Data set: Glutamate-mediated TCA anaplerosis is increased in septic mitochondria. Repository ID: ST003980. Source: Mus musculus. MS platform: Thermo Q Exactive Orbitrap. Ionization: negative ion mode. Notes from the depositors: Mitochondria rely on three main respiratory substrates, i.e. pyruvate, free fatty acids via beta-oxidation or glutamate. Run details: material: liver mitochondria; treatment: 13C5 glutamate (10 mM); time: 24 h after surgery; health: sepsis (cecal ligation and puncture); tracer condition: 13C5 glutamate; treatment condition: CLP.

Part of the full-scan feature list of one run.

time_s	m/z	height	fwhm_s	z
1667	349.251	2.2e5	16	1
1668	296.185	2.4e5	33	-
1668	194.083	2.4e5	7	-
1669	447.136	1.6e6	5	1
1669	300.219	4.6e5	8	1
1669	300.238	2.9e5	16	-
1669	360.240	2.4e5	9	-
1671	210.151	4.9e6	4	-
1671	299.235	1.6e6	23	-
1671	169.124	2.6e5	22	-
1672	324.292	3.1e5	7	-
1673	235.135	1.8e6	8	1
1673	248.081	2.4e5	2	-
1674	227.214	4.8e5	5	-
1674	329.246	4.3e5	5	1
1674	263.166	2.6e5	8	-
1675	270.209	3.5e5	8	1
1676	210.151	4.4e6	3	-
1679	419.293	4.8e5	14	1
1679	494.398	2.7e5	6	1
1680	87.045	4.8e6	17	-
1680	344.245	1.8e6	8	1
1680	320.201	2.3e5	8	-
1680	342.230	3.6e5	16	1
1680	283.257	2.3e5	19	-
1681	317.246	5.7e5	8	1
1681	257.224	4.5e5	8	1
1682	283.112	4.0e5	5	-
1682	467.351	6.8e5	7	1
1682	226.182	3.0e5	15	-
1683	515.409	5.2e5	5	1
1683	562.453	2.7e5	6	1
1684	483.343	1.6e6	5	1
1684	126.129	1.4e6	6	1
1684	461.361	5.0e5	5	1
1684	412.270	4.3e5	6	1
1684	514.450	4.2e5	6	1
1684	531.403	4.0e5	5	1
1684	284.185	3.2e5	6	-
1684	356.206	2.7e5	6	-
1684	315.155	2.7e5	6	-
1684	488.409	2.4e5	5	-
1684	352.173	2.3e5	7	-
1685	394.184	2.6e6	7	1
1685	565.347	5.1e5	5	1
1685	536.432	4.3e5	6	1
1685	298.165	4.0e5	6	1
1685	325.149	3.2e5	6	-
1685	476.187	2.6e5	8	-
1686	298.203	1.2e6	12	1
1686	134.048	7.9e5	304	-
1686	241.073	2.3e5	3	-
1686	626.429	4.1e5	4	1
1686	250.182	2.2e5	10	-
1687	431.222	7.8e5	6	1
1687	356.245	2.7e5	6	1
1687	477.249	5.0e5	5	1
1687	531.335	4.5e5	6	1
1687	284.224	2.6e5	19	-
1688	280.193	8.7e5	8	1
1689	337.287	2.5e6	10	1
1689	315.266	1.3e6	11	1
1689	277.146	6.6e5	6	1
1689	283.273	2.2e5	3	-
1689	210.151	4.3e6	8	-
1689	290.177	4.8e5	5	1
1689	285.118	4.4e5	5	1
1689	349.239	2.1e5	6	-
1690	206.156	1.2e6	7	1
1690	365.246	3.9e5	8	1
1690	393.230	3.0e6	6	1
1690	193.124	5.4e5	9	1
1690	233.156	2.4e5	7	-
1692	143.072	2.7e5	8	-
1693	242.141	3.6e5	8	1
1694	281.225	3.0e5	9	-
1694	283.257	2.2e5	11	-
1695	357.313	3.6e5	11	-
1696	210.151	4.4e6	2	-
1696	297.219	7.8e5	8	1
1696	439.308	2.2e5	31	-
1696	87.045	4.7e6	2	-
1696	381.277	1.4e6	5	1
1696	499.308	7.2e5	6	1
1697	215.166	1.4e6	5	1
1697	171.140	1.3e6	8	1
1697	285.272	5.9e5	69	-
1697	241.182	5.3e5	10	1
1697	311.224	5.0e5	12	-
1697	283.258	2.6e5	15	-
1697	275.166	2.5e5	6	-
1697	241.073	2.5e5	4	-
1697	359.185	4.8e5	6	1
1699	408.311	3.0e5	8	1
1699	312.267	2.2e5	9	-
1699	326.307	4.5e6	8	1
1700	271.193	6.4e5	6	1
1700	417.266	4.5e5	6	1
1700	351.266	5.1e5	13	1
1701	87.045	4.5e6	6	-
1701	279.245	5.3e5	8	1
1701	269.132	3.4e5	6	1
1703	254.214	2.5e5	9	-
1703	192.140	9.2e5	8	1
1704	256.229	4.2e6	7	1
1704	491.349	1.1e6	7	1
1704	243.197	2.8e5	7	-
1704	450.361	1.7e6	70	-
1705	272.224	4.0e6	9	1
1705	172.135	1.1e6	7	1
1705	364.212	8.3e5	5	1
1705	358.261	4.3e5	7	1
1705	226.182	4.0e5	6	-
1705	170.119	3.8e5	10	-
1705	401.340	3.5e5	16	-
1705	337.251	2.9e5	8	1
1705	285.127	1.7e6	5	1
1705	308.201	2.5e5	6	-
1705	463.319	2.2e5	7	1
1707	277.146	9.2e5	5	1
1708	239.166	6.3e5	6	1
1708	249.154	5.2e5	17	1
1708	212.166	2.4e5	15	-
1708	497.169	1.2e6	13	1
1708	220.084	4.0e5	10	-
1709	365.269	2.1e6	94	1
1709	257.241	5.5e5	5	-
1710	451.364	5.2e5	66	-
1710	208.099	2.3e5	6	-
1711	329.250	7.5e5	71	-
1711	457.403	7.5e5	49	-
1712	445.201	1.1e6	4	1
1712	288.219	2.8e5	6	-
1713	255.161	3.3e5	6	-
1714	441.335	3.4e5	6	1
1714	458.406	2.3e5	39	-
1717	248.081	7.7e5	16	-
1717	491.349	4.9e5	7	1
1717	604.364	4.4e5	210	1
1717	299.271	3.8e5	16	1
1717	311.308	3.4e5	6	-
1717	352.160	2.5e5	5	-
1717	257.177	2.8e5	6	-
1717	285.208	2.4e5	8	-
1718	255.227	9.7e5	8	-
1718	308.224	4.8e5	8	1
1718	255.224	3.8e5	8	-
1718	285.272	5.7e5	44	-
1719	367.261	2.7e6	6	1
1719	498.291	4.6e5	6	1
1719	223.182	2.6e5	8	-
1719	255.240	5.4e5	6	1
1720	279.209	9.2e5	8	1
1721	385.224	9.5e5	5	1
1721	309.208	5.7e5	7	1
1721	128.108	3.5e5	12	-
1721	255.199	3.2e5	9	1
1721	320.224	2.7e5	9	-
1721	255.220	2.3e5	9	-
1721	309.154	1.4e6	7	1
1721	465.228	4.3e5	5	1
1721	353.282	3.5e5	11	-
1721	359.293	2.4e5	15	-
1721	413.304	2.3e5	9	-
1722	255.227	1.5e6	9	-
1722	311.224	1.0e6	11	1
1722	183.140	2.3e5	16	-
1722	204.176	5.9e5	5	-
1722	276.162	5.7e5	6	1
1723	302.235	1.7e6	6	1
1724	140.108	4.5e5	11	-
1725	298.203	5.0e5	10	1
1725	281.225	2.7e5	7	-
1725	266.214	2.3e5	13	-
1726	313.239	9.0e5	13	1
1726	253.182	3.4e5	6	-
1726	265.131	3.0e5	7	-
1726	287.224	2.3e5	7	-
1726	283.257	2.3e5	20	-
1726	253.143	8.4e5	7	-
1726	252.198	3.9e5	7	-
1727	437.327	2.3e5	24	-
1728	561.489	4.4e5	44	-
1729	248.167	1.1e6	11	1
1729	256.230	4.2e5	14	-
1729	615.460	3.0e5	22	1
1729	420.244	2.6e5	25	-
1729	653.621	2.5e5	24	-
1729	249.151	3.2e6	5	1
1729	533.457	2.0e6	22	1
1729	284.224	2.8e5	16	-
1729	192.140	2.3e5	5	-
1729	339.244	2.2e5	20	-
1730	511.475	4.1e6	20	1
1730	291.161	1.5e6	6	1
1730	539.506	8.6e5	27	1
1730	256.193	5.9e5	5	1
1730	384.240	4.6e5	21	1
1730	212.166	6.1e5	10	1
1730	371.329	5.6e5	7	1
